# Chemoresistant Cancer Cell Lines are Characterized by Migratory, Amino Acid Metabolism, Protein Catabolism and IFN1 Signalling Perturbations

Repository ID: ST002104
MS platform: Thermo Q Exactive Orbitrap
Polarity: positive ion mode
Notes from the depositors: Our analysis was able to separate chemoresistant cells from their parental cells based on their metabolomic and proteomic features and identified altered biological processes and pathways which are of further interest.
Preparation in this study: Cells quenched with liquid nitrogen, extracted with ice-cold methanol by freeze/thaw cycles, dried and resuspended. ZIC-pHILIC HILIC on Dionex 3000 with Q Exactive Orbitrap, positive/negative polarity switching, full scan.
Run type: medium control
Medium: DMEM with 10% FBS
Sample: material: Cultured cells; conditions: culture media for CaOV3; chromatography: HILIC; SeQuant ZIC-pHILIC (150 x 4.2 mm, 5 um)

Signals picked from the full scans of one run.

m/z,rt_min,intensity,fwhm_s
300.2038,16.06,5.7e5,11
375.2388,16.06,5.0e5,9
128.9535,16.07,3.3e6,15
259.0250,16.07,8.6e5,23
360.1498,16.07,8.5e5,27
168.9461,16.07,7.6e5,12
145.0017,16.09,1.8e6,5
146.9577,16.09,4.9e5,8
144.9600,16.10,1.1e6,8
472.3766,16.12,5.1e5,126
202.0686,16.13,1.2e6,21
89.1074,16.15,9.8e5,34
146.9609,16.15,8.2e5,14
146.9963,16.15,6.5e5,18
475.3256,16.16,2.5e6,102
395.2148,16.16,5.0e5,35
306.9772,16.16,4.9e5,5
284.9952,16.18,1.0e6,10
331.1477,16.18,5.0e5,5
166.9802,16.19,8.1e5,23
158.1652,16.19,7.3e5,38
425.0657,16.21,1.4e6,13
262.9068,16.21,5.4e5,5
309.1655,16.22,1.0e6,11
476.3292,16.22,7.4e5,69
164.0739,16.24,1.8e6,16
112.0870,16.24,1.7e6,179
104.0707,16.24,1.5e6,35
180.0865,16.24,7.2e5,16
309.1293,16.25,8.0e5,19
120.0656,16.27,1.5e6,38
244.0299,16.27,6.9e5,13
265.0087,16.27,6.9e5,19
144.9623,16.29,1.8e6,13
308.0911,16.29,7.8e5,22
343.9709,16.29,6.1e5,15
146.9572,16.29,5.5e5,7
170.0875,16.30,1.1e6,16
212.0741,16.30,5.8e5,9
333.1687,16.30,4.9e5,18
345.9676,16.30,4.5e5,16
120.0114,16.32,8.8e5,14
385.0732,16.32,6.5e5,13
102.0551,16.32,5.0e5,33
144.0657,16.32,4.7e5,45
310.1132,16.33,2.8e6,11
276.1554,16.33,6.4e5,9
481.0547,16.35,1.2e6,9
151.9833,16.35,5.1e5,10
285.0207,16.36,2.0e6,13
249.0450,16.36,1.7e6,13
452.1189,16.36,6.9e5,13
258.1101,16.36,5.9e5,31
503.0373,16.36,4.7e5,14
257.1513,16.38,8.2e5,42
195.1224,16.38,6.8e5,106
133.1052,16.39,6.1e5,79
215.1139,16.41,8.6e5,12
340.2169,16.41,5.3e5,36
145.0015,16.42,1.1e6,10
405.1906,16.42,5.0e5,12
382.9713,16.44,4.8e5,19
144.9594,16.47,1.5e6,9
296.0974,16.50,6.0e5,12
471.3747,16.51,2.6e6,297
147.0003,16.51,9.2e5,9
146.9570,16.51,6.8e5,15
415.7765,16.53,2.4e6,213
145.0299,16.53,6.7e5,54
176.9616,16.53,5.6e5,21
144.9635,16.56,2.3e6,6
146.9613,16.56,8.8e5,6
147.0038,16.56,8.7e5,5
380.8580,16.56,4.6e5,19
285.7425,16.61,5.8e5,16
247.1399,16.61,5.6e5,12
90.0550,16.62,6.6e5,18
203.0527,16.64,1.3e6,18
702.4953,16.65,7.4e5,40
498.4013,16.65,6.0e5,59
291.1299,16.67,9.7e5,11
142.9480,16.68,2.0e6,41
262.9067,16.68,9.0e5,42
697.5392,16.68,8.6e5,58
240.9249,16.68,7.2e5,21
395.2151,16.70,5.3e5,140
145.0052,16.71,1.4e6,15
462.3502,16.73,4.7e5,18
146.9963,16.74,7.1e5,8
262.0378,16.74,6.1e5,16
144.9977,16.76,1.5e6,20
701.4924,16.77,1.3e6,54
331.7556,16.77,4.5e5,34
218.1247,16.82,1.9e6,15
100.1121,16.83,5.0e5,23
1177.0702,16.86,6.0e5,7
151.0966,16.86,5.1e5,51
145.0010,16.88,1.6e6,7
309.1653,16.89,2.0e6,15
293.1817,16.89,1.2e6,16
337.1388,16.89,9.1e5,7
173.1397,16.89,6.1e5,12
114.0915,16.89,4.9e5,55
217.1294,16.91,8.2e5,11
441.1452,16.93,1.8e6,12
347.1796,16.93,1.2e6,17
502.7107,16.94,6.7e5,44
548.2600,16.96,7.6e5,14
171.1490,16.96,5.3e5,33
144.9601,17.00,1.7e6,4
333.8112,17.00,4.9e5,29
277.1029,17.02,6.6e5,10
175.1191,17.03,6.8e5,37
145.0049,17.05,1.9e6,5
146.9602,17.05,8.4e5,15
147.0033,17.05,8.2e5,17
144.9379,17.06,9.2e5,123
164.9300,17.09,8.9e5,33
370.0731,17.12,8.0e5,13
442.1470,17.14,1.3e6,17
146.9962,17.15,7.1e5,17
405.1906,17.18,8.2e5,26
235.0803,17.18,4.7e5,19
411.7799,17.20,1.9e6,207
104.0707,17.20,1.2e6,92
223.0964,17.21,5.1e5,39
162.0761,17.23,5.3e5,41
193.0947,17.23,4.9e5,20
212.1161,17.23,4.9e5,12
219.0267,17.25,7.2e5,20
146.9682,17.28,9.9e5,103
391.2838,17.28,9.1e5,59
212.0740,17.28,5.6e5,5
315.1520,17.31,2.4e6,15
259.0251,17.31,6.8e5,33
384.1192,17.32,1.0e6,13
331.7556,17.32,5.0e5,35
323.0116,17.34,1.1e6,19
146.9631,17.34,8.9e5,12
144.9628,17.37,2.0e6,24
146.9960,17.37,6.4e5,9
144.9591,17.38,1.4e6,13
89.1073,17.38,8.6e5,96
245.1606,17.40,1.0e6,20
281.8201,17.43,1.0e6,161
145.0266,17.43,9.5e5,92
300.1078,17.44,9.2e5,12
283.8177,17.46,1.5e6,160
138.0548,17.46,1.0e6,16
144.9590,17.47,1.4e6,5
145.0014,17.50,2.4e6,8
144.9665,17.50,1.6e6,8
146.9999,17.50,1.1e6,8
164.9300,17.54,8.9e5,64
144.9726,17.55,2.2e6,99
233.1244,17.55,5.7e5,19
146.9329,17.58,4.6e5,58
146.1652,17.61,2.7e6,94
325.8488,17.61,1.6e6,213
300.2039,17.61,6.4e5,36
131.9617,17.61,6.2e5,64
417.7747,17.63,8.4e5,146
145.0050,17.64,1.4e6,7
146.9602,17.64,7.9e5,8
147.0034,17.64,6.9e5,9
144.9348,17.66,8.8e5,89
343.3060,17.66,4.9e5,6
195.1058,17.69,1.4e6,31
194.1173,17.70,1.5e6,352
462.3508,17.73,4.7e5,14
145.0008,17.75,1.7e6,12
146.9992,17.75,7.3e5,7
152.5846,17.75,5.3e5,20
146.9646,17.75,4.8e5,16
327.8464,17.76,8.3e5,38
177.0953,17.84,4.6e5,27
147.0267,17.86,4.8e5,94
200.1202,17.89,6.1e5,14
144.9667,17.90,1.3e6,8
146.9645,17.90,6.2e5,8
375.2389,17.95,6.1e5,74
146.9681,17.96,9.2e5,29
285.8168,17.99,7.3e5,110
414.7809,17.99,4.5e5,6
145.9792,18.01,2.6e6,281
144.9975,18.01,2.2e6,22
246.8762,18.01,7.0e5,60
90.0913,18.04,5.9e5,87
104.9589,18.04,5.2e5,44
100.1120,18.07,5.9e5,8
209.9147,18.07,5.3e5,27
145.0295,18.08,9.2e5,81
192.1385,18.08,5.5e5,85
146.9577,18.10,5.5e5,9
144.9702,18.13,2.4e6,255
145.0021,18.13,2.0e6,7
144.9621,18.13,1.8e6,7
147.0032,18.13,9.0e5,5
146.9609,18.13,8.2e5,17
349.7661,18.13,4.7e5,47
